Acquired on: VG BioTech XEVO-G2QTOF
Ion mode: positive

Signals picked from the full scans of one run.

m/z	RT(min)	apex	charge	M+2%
119.084	3.47	5.4e1	-	-
593.298	4.61	2.0e2	-	-
592.283	4.62	1.0e3	-	-
265.157	4.62	3.7e2	-	-
133.102	4.84	2.6e2	-	-
123.078	5.27	1.5e2	-	-
485.253	5.42	3.9e2	1	-
468.245	5.42	2.0e2	-	-
449.237	5.42	1.6e2	-	-
299.167	5.42	9.6e1	-	-
503.265	5.45	5.6e2	-	-
1121.476	5.45	1.4e2	-	-
317.177	5.45	7.0e1	-	-
485.241	5.50	1.4e2	-	-
468.235	5.50	8.2e1	-	-
170.088	5.51	1.1e2	-	-
431.222	5.51	4.0e1	-	-
467.245	5.52	1.3e2	-	-
583.230	5.52	1.3e2	-	-
1184.463	5.54	4.2e1	-	-
568.228	5.84	3.1e2	-	-
531.195	5.84	1.3e2	-	-
1092.517	5.86	7.3e1	-	-
1091.544	5.88	1.0e2	-	-
470.252	5.89	1.3e2	-	-
567.222	5.90	3.0e2	-	-
169.085	6.24	2.0e2	-	-
183.081	6.86	6.2e1	-	-
283.169	6.87	1.2e3	-	-
265.159	6.87	4.6e2	-	-
452.246	6.88	2.4e2	-	-
171.080	6.94	5.7e1	-	-
142.121	11.69	1.1e2	-	-
104.107	12.62	6.6e1	-	-
113.963	13.05	5.3e1	-	-
